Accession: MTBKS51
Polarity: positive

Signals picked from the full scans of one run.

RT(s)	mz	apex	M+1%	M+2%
229	795.229	2.7e2	37	33
229	790.278	2.6e2	41	-
229	826.162	2.3e2	-	-
229	411.092	2.2e2	22	-
229	225.078	1.3e3	-	-
229	664.111	4.9e2	-	-
229	665.116	4.1e2	35	-
229	440.044	3.9e2	-	-
229	635.158	3.8e2	32	-
229	208.077	3.8e2	20	-
229	607.142	3.4e2	63	-
229	827.169	3.4e2	37	-
229	404.161	3.1e2	21	-
229	441.050	3.0e2	-	-
229	226.087	2.3e2	-	-
230	386.125	3.4e2	-	-
230	224.076	2.3e2	-	-
231	399.126	6.1e2	23	-
231	237.075	4.8e2	14	9
231	160.082	2.8e2	-	-
238	207.069	5.3e2	-	-
238	404.160	3.6e2	19	-
238	611.163	3.6e2	36	-
238	225.083	3.1e2	10	-
241	207.144	3.2e2	-	-
249	1343.351	5.3e2	71	35
250	172.102	2.5e2	12	-
255	595.167	1.8e3	32	10
255	433.117	2.5e2	-	-
260	236.187	6.4e2	-	-
260	235.560	2.2e2	-	-
266	237.076	3.4e2	-	-
266	160.081	3.8e2	-	-
266	399.127	3.7e2	-	-
276	579.171	2.7e3	33	8
276	433.115	1.3e3	26	-
292	1415.240	1.0e3	67	39
292	735.085	8.6e2	38	30
292	1045.200	6.5e2	50	24
292	698.194	6.4e2	35	-
292	358.119	4.5e2	-	-
292	703.149	3.5e2	39	-
292	527.103	2.3e2	-	-
293	647.125	2.3e3	32	11
293	207.055	1.8e3	-	-
293	1075.162	1.8e3	48	30
293	340.081	9.7e2	-	-
293	208.079	7.3e2	20	-
293	341.090	6.5e2	20	-
293	323.082	6.3e2	23	-
293	207.488	5.2e2	-	-
293	1074.156	4.5e2	-	-
293	225.082	4.4e2	-	-
293	175.044	3.6e2	12	-
293	679.151	3.2e2	63	-
293	681.167	3.2e2	42	15
293	517.136	3.1e2	25	-
293	705.128	3.0e2	-	-
293	325.063	2.7e2	-	-
293	1385.282	2.2e2	-	-
293	207.296	2.2e2	-	-
294	436.186	4.2e2	-	-
294	813.153	2.1e2	-	-
295	441.141	2.2e2	-	-
295	469.185	2.1e2	23	-
297	735.087	9.8e2	34	20
297	734.078	4.6e2	-	-
297	705.127	3.8e2	33	10
297	395.012	3.7e2	-	-
297	1075.160	2.5e2	-	-
297	698.198	2.1e2	-	-
298	358.118	7.1e2	19	-
298	435.029	4.2e2	-	-
298	436.031	2.6e2	-	-
300	178.041	3.0e2	-	-
300	114.041	2.2e2	9	-
325	575.176	1.4e3	35	9
345	369.122	8.3e2	21	5
471	158.966	3.3e2	-	-
537	387.179	1.9e3	-	-
537	404.210	5.1e2	27	5
537	418.225	3.6e2	27	-
537	790.378	3.1e2	57	20
537	105.073	2.7e2	10	-
537	474.251	2.5e2	32	11
537	388.187	6.3e2	21	5
889	440.425	2.3e2	36	-
891	270.286	2.3e2	27	-
894	283.290	2.3e2	-	-
895	282.282	8.6e2	27	-
903	1241.532	4.5e2	70	34
904	622.279	2.3e3	26	6
904	620.265	1.7e3	-	-
904	621.268	5.6e3	-	-
906	452.423	2.9e2	-	-
906	528.448	2.1e2	55	-
908	490.442	2.9e2	-	-
908	182.974	2.2e2	-	-
909	466.442	4.0e2	46	-
910	438.409	2.2e2	-	-
911	468.456	4.1e2	-	-
912	504.458	3.5e2	-	-
912	470.474	2.9e2	-	-
913	111.020	9.6e2	-	-
913	480.458	5.1e2	-	-
913	594.598	2.2e2	-	-
913	492.458	4.6e2	-	-
913	454.439	3.3e2	-	-
914	100.512	3.2e2	-	-
914	478.443	3.7e2	-	-
916	112.019	5.6e2	-	-
916	669.294	2.1e2	-	-
916	184.992	3.3e2	-	-
916	481.460	2.4e2	-	-
917	494.474	6.1e2	-	-
917	606.597	2.5e2	-	-
918	570.486	2.5e2	-	-
918	511.507	2.4e2	-	-
918	182.971	2.3e2	-	-
918	506.474	5.5e2	-	-
918	139.993	3.4e2	-	-
918	778.513	2.3e2	52	-
918	111.526	2.1e2	-	-
919	371.107	6.8e2	40	26
919	593.280	5.6e2	41	12
919	554.182	3.4e2	55	36
919	483.477	2.2e2	-	-
919	516.459	2.3e2	-	-
921	614.532	2.4e2	-	-
923	509.488	3.3e2	-	-
923	568.580	2.1e2	45	-
924	584.511	2.4e2	-	-
925	556.488	2.5e2	-	-
926	528.439	2.4e2	-	-
926	516.458	2.3e2	-	-
927	520.488	6.3e2	-	-
927	614.536	2.4e2	-	-
928	496.489	6.0e2	-	-
930	556.480	2.1e2	-	-
930	614.546	2.9e2	-	-
930	554.560	2.7e2	-	-
931	518.472	4.4e2	-	-
931	572.516	3.2e2	57	-
931	508.490	6.9e2	-	-
932	482.470	5.7e2	-	-
935	525.524	3.0e2	-	-
935	484.489	3.5e2	41	-
936	454.439	2.5e2	-	-
937	498.504	3.9e2	-	-
937	614.547	2.8e2	-	-
937	598.537	2.2e2	-	-
938	546.505	5.1e2	-	-
939	544.488	3.1e2	-	-
940	438.408	2.2e2	-	-
941	522.504	7.4e2	49	-
941	510.504	6.7e2	-	-
941	558.506	3.4e2	-	-
941	497.491	2.9e2	-	-
941	516.457	2.5e2	-	-
941	542.469	2.3e2	-	-
941	548.519	6.9e2	-	-
941	560.519	5.2e2	-	-
941	622.623	3.0e2	-	-
942	669.296	2.8e2	48	-
943	582.592	2.7e2	-	-
944	646.626	2.6e2	-	-
944	531.466	2.2e2	-	-
944	624.640	2.1e2	-	-
945	534.504	6.7e2	-	-
946	530.473	2.9e2	-	-
946	476.427	2.3e2	-	-
946	533.487	2.8e2	-	-
947	538.536	7.4e2	45	-
947	562.535	6.8e2	-	-
947	512.519	4.2e2	-	-
947	507.477	2.8e2	-	-
947	574.535	4.9e2	55	-
947	526.534	4.6e2	-	-
947	551.538	3.7e2	-	-
947	586.533	3.6e2	-	-
947	549.519	3.6e2	-	-
947	614.544	3.5e2	-	-
947	395.225	3.1e2	29	64
947	464.426	2.7e2	-	-
947	493.458	2.6e2	-	-
948	536.519	7.7e2	-	-
948	511.505	2.9e2	-	-
948	438.403	2.4e2	-	-
948	572.512	3.9e2	-	-
948	547.507	2.8e2	-	-
949	524.520	6.8e2	51	-
949	608.608	3.8e2	-	-
949	600.547	3.4e2	-	-
949	481.452	2.3e2	-	-
949	605.583	2.1e2	-	-
949	550.535	7.6e2	-	-
949	521.490	3.4e2	-	-
950	570.491	3.1e2	-	-
950	532.487	4.7e2	-	-
951	537.521	3.7e2	-	-
951	589.552	2.4e2	-	-
951	535.503	3.4e2	-	-
951	542.464	2.2e2	-	-
952	531.436	3.7e2	-	-
952	616.580	3.6e2	-	-
952	561.521	2.7e2	-	-
952	450.407	2.1e2	-	-
953	614.564	2.7e2	-	-
953	621.614	2.1e2	-	-
953	563.536	3.4e2	-	-
953	547.501	2.8e2	-	-
954	576.550	6.2e2	-	-
954	584.520	2.6e2	-	-
954	642.585	2.4e2	-	-
954	564.551	7.1e2	49	-
954	566.565	6.4e2	-	-
954	495.475	2.9e2	-	-
954	598.534	2.3e2	-	-
954	542.457	2.1e2	-	-
954	465.417	2.1e2	-	-
954	545.488	2.1e2	-	-
955	552.549	7.0e2	43	-
955	577.554	3.2e2	-	-
955	519.474	2.5e2	-	-
955	605.576	2.4e2	-	-
956	612.552	2.9e2	-	-
956	628.577	2.5e2	-	-
956	440.368	2.2e2	-	-
956	540.550	4.8e2	44	-
956	505.459	2.3e2	-	-
956	603.566	2.2e2	-	-
958	588.550	4.5e2	-	-
958	614.543	3.7e2	-	-
958	531.442	3.0e2	-	-
958	624.636	2.5e2	-	-
958	284.300	4.0e2	24	-
959	646.625	2.7e2	-	-
959	578.566	6.6e2	47	-
960	656.590	2.3e2	-	-
960	636.639	3.0e2	-	-
961	507.472	2.6e2	-	-
961	610.623	2.6e2	-	-
961	310.309	1.4e3	-	-
961	590.566	5.6e2	-	-
961	556.480	2.6e2	-	-
962	311.320	4.9e2	14	-
963	624.644	2.2e2	-	-
963	568.579	4.3e2	-	-
963	495.469	2.3e2	-	-
964	554.564	5.1e2	-	-
964	614.556	3.4e2	-	-
964	567.568	2.9e2	-	-
964	553.551	2.7e2	-	-
964	806.546	2.3e2	51	-
965	602.567	4.0e2	-	-
965	600.543	3.2e2	-	-
965	579.566	3.2e2	-	-
965	454.419	2.9e2	-	-
965	612.548	2.4e2	-	-
966	584.516	2.4e2	-	-
967	572.513	2.9e2	-	-
968	622.625	3.5e2	43	-
968	545.478	2.3e2	-	-
968	497.489	2.2e2	-	-
969	685.533	2.7e2	-	-
969	555.568	2.3e2	-	-
970	646.626	2.8e2	-	-
970	491.439	2.2e2	-	-
971	336.330	5.2e2	30	-
971	468.446	2.8e2	-	-
971	438.396	2.2e2	-	-
972	591.568	2.9e2	-	-
972	542.457	2.2e2	-	-
972	622.627	3.3e2	-	-
972	570.484	2.9e2	-	-
973	545.475	2.2e2	-	-
973	559.494	2.1e2	-	-
973	605.581	2.5e2	-	-
973	574.438	2.1e2	-	-
973	626.567	2.1e2	57	-
974	572.502	3.0e2	-	-
974	454.413	2.8e2	-	-
974	561.509	2.3e2	-	-
974	528.434	2.9e2	-	-
974	440.372	2.6e2	-	-
974	468.453	2.5e2	-	-
975	608.610	3.9e2	48	-
975	581.581	2.7e2	-	-
975	479.439	2.4e2	-	-
976	628.198	9.3e2	59	47
976	466.436	2.9e2	-	-
976	593.584	2.8e2	-	-
976	591.570	2.7e2	-	-
976	371.108	2.3e2	39	-
976	642.215	2.1e2	-	-
977	539.534	2.5e2	-	-
979	607.257	8.2e3	-	-
979	1212.563	4.8e2	-	-
979	622.282	2.2e2	-	-
979	608.293	6.8e3	-	-
979	1213.576	3.9e3	74	31
979	609.307	1.6e3	20	-
979	606.286	1.5e3	-	-
979	655.280	7.1e2	46	21
979	608.003	6.9e2	-	-
979	639.287	6.8e2	44	22
979	607.882	4.4e2	-	-
979	623.292	3.2e2	38	-
979	673.290	2.3e2	44	-
980	587.515	2.2e2	-	-
981	570.479	2.5e2	-	-
981	440.374	2.9e2	-	-
981	572.517	2.4e2	-	-
982	926.582	2.2e3	56	18
982	585.464	3.9e2	-	-
982	468.454	2.2e2	-	-
982	931.539	5.5e2	58	20
982	900.529	3.0e2	56	-
983	832.635	2.6e2	61	31
983	628.573	2.5e2	48	-
984	622.629	3.0e2	-	-
984	570.487	2.9e2	-	-
984	624.639	2.2e2	-	-
984	616.583	3.1e2	-	-
984	484.391	2.7e2	-	-
984	610.614	2.5e2	-	-
985	570.481	2.6e2	-	-
985	553.556	2.2e2	-	-
985	595.599	2.2e2	-	-
985	638.649	2.2e2	-	-
985	561.516	2.1e2	-	-
985	482.456	3.5e2	-	-
985	586.523	2.9e2	-	-
985	607.595	2.4e2	-	-
986	614.538	3.5e2	-	-
986	526.432	2.2e2	-	-
986	788.608	3.5e2	54	31
987	561.504	2.3e2	-	-
988	744.585	4.3e2	52	29
988	572.490	3.5e2	-	-
988	577.549	2.7e2	-	-
989	608.296	3.9e2	-	-
990	700.563	5.0e2	50	-
990	526.534	2.7e2	-	-
990	547.500	2.2e2	-	-
990	662.654	2.4e2	-	-
990	438.399	2.2e2	-	-
991	503.422	2.2e2	-	-
992	628.565	2.5e2	-	-
992	591.569	2.2e2	-	-
992	656.546	5.7e2	43	-
992	101.073	4.5e2	-	-
992	626.551	2.3e2	63	-
993	622.624	3.2e2	-	-
993	563.530	2.7e2	-	-
993	670.593	2.6e2	-	-
993	440.366	2.5e2	-	-
994	612.514	6.0e2	45	-
995	615.531	2.2e2	-	-
995	619.582	2.2e2	-	-
995	610.186	1.1e3	61	46
995	636.633	2.9e2	-	-
995	628.572	2.4e2	-	-
995	547.493	2.3e2	-	-
996	568.481	4.6e2	46	65
996	480.451	4.2e2	-	-
996	572.494	3.2e2	-	-
996	610.626	2.4e2	-	-
997	621.605	2.2e2	-	-
998	485.390	2.7e2	-	-
998	481.440	2.2e2	-	-
998	441.368	2.2e2	-	-
1000	391.281	2.2e3	-	-
1000	392.292	8.4e2	-	-
1000	413.272	6.1e2	33	-
1000	149.027	6.0e2	-	-
1000	279.165	3.8e2	22	-
1001	612.536	2.7e2	-	-
1001	371.319	4.3e2	29	-
1001	393.305	3.4e2	-	-
1001	656.585	2.7e2	-	-
1003	561.505	2.4e2	-	-
1003	481.442	2.1e2	-	-
1003	530.469	2.1e2	-	-
1004	621.607	2.1e2	-	-
1004	603.550	2.2e2	-	-
1007	528.428	2.7e2	-	-
1008	551.529	2.8e2	-	-
1008	530.468	2.1e2	-	-
1008	573.484	2.4e2	-	-
1008	479.432	2.2e2	-	-
1008	561.512	2.2e2	-	-
1009	586.529	2.6e2	60	-
1009	594.595	4.7e2	-	-
1009	588.544	3.4e2	-	-
1009	440.381	3.1e2	-	-
1009	556.471	2.2e2	-	-
1009	619.594	2.2e2	-	-
1010	454.406	2.9e2	-	-
1010	658.520	2.7e2	-	-
